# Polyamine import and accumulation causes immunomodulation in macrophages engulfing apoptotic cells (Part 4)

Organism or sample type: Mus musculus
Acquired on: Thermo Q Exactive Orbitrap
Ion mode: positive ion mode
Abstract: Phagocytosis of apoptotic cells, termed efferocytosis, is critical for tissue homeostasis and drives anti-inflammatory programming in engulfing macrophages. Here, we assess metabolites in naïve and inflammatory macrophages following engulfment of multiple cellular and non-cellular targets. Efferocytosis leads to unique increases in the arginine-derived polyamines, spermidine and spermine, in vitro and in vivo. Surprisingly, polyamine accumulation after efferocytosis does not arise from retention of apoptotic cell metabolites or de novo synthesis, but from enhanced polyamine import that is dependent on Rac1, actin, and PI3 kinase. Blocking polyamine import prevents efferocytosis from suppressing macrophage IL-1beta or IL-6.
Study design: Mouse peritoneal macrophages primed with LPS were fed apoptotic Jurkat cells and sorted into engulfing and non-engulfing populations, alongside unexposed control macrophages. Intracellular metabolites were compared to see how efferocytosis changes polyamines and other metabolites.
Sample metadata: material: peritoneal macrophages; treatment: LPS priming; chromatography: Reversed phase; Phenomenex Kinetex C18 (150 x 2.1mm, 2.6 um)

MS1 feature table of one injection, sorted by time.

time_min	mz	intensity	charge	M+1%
2.37	678.476	3.1e4	-	-
2.37	86.097	2.7e4	-	-
2.37	634.450	2.4e4	-	-
2.37	224.011	2.2e4	-	-
2.37	178.108	3.3e4	-	-
2.37	166.080	2.1e4	-	-
2.37	170.117	2.1e4	-	-
2.38	68.050	6.2e5	-	-
2.38	80.050	4.0e5	1	3
2.38	96.069	2.4e5	-	-
2.38	70.066	8.5e4	-	-
2.38	66.035	3.5e4	-	-
2.38	94.066	3.3e4	-	-
2.38	104.050	3.2e4	-	-
2.38	152.045	2.4e4	-	-
2.38	81.043	7.4e4	-	-
2.38	590.424	2.4e4	-	-
2.39	546.398	2.3e4	-	-
2.40	113.068	4.9e4	-	-
2.40	502.372	2.6e4	-	-
2.40	458.346	2.4e4	-	-
2.40	97.053	2.3e4	-	-
2.40	136.075	2.2e4	-	-
2.40	116.054	2.1e4	-	-
2.40	480.156	7.6e4	1	50
2.40	124.083	5.7e4	-	-
2.40	112.076	4.6e4	-	-
2.40	322.294	4.1e4	-	-
2.40	121.076	4.0e4	-	-
2.40	155.129	3.3e4	-	-
2.40	172.133	3.2e4	-	-
2.40	205.108	3.0e4	-	-
2.40	375.320	2.4e4	-	-
2.40	414.319	2.4e4	-	-
2.40	151.086	2.4e4	-	-
2.40	370.294	2.2e4	-	-
2.40	124.039	2.0e4	-	-
2.41	463.129	5.1e4	-	-
2.41	119.060	4.5e4	-	-
2.41	464.129	2.6e4	-	-
2.41	162.066	2.2e4	-	-
2.41	89.035	2.1e4	-	-
2.41	115.123	2.0e4	-	-
2.42	95.061	8.3e5	-	-
2.42	101.048	7.2e4	-	-
2.42	140.118	3.2e4	-	-
2.42	114.043	2.7e4	-	-
2.42	127.074	2.2e4	-	-
2.44	117.066	1.0e6	-	-
2.44	124.051	7.1e5	-	-
2.44	68.050	6.6e5	-	-
2.44	92.035	8.4e4	-	-
2.44	526.291	4.5e4	1	39
2.44	783.570	3.9e4	-	-
2.44	75.064	2.4e4	-	-
2.44	74.024	2.3e4	-	-
2.44	194.139	2.1e4	-	-
2.44	706.535	2.1e4	-	-
2.44	326.377	2.1e4	-	-
2.45	140.077	7.8e4	-	-
2.45	228.232	5.4e4	-	-
2.46	86.037	4.4e4	-	-
2.46	130.533	2.4e4	-	-
2.46	163.097	1.3e6	-	-
2.46	162.085	3.1e4	-	-
2.46	143.069	2.1e4	-	-
2.46	80.037	2.0e4	-	-
2.46	681.481	2.0e4	-	-
2.47	140.076	6.8e4	-	-
2.47	744.550	2.3e4	-	-
2.47	378.320	9.6e4	1	23
2.47	554.286	2.2e4	-	-
2.48	124.083	5.8e4	-	-
2.48	132.056	3.5e4	-	-
2.48	124.093	2.3e4	-	-
2.49	74.097	1.0e6	-	-
2.49	254.247	4.5e5	1	17
2.50	708.509	6.0e4	1	50
2.50	111.020	3.6e4	-	-
2.50	663.451	2.1e4	-	-
2.50	422.288	2.4e4	-	-
2.51	124.051	6.8e5	-	-
2.51	160.074	1.1e5	-	-
2.51	100.076	7.6e4	-	-
2.51	85.043	4.6e4	-	-
2.51	102.067	3.3e4	-	-
2.51	114.079	2.2e4	-	-
2.51	81.048	6.9e4	-	-
2.52	502.291	1.7e5	1	24
2.52	524.273	2.1e4	-	-
2.53	259.205	2.1e4	-	-
2.54	113.067	4.6e4	-	-
2.54	85.077	6.5e5	-	-
2.54	74.061	4.6e5	-	-
2.54	280.263	3.8e5	1	20
2.54	680.478	4.9e4	-	-
2.54	538.161	2.6e4	-	-
2.55	336.325	3.1e4	-	-
2.56	242.247	3.1e4	-	-
2.56	71.061	1.3e6	-	-
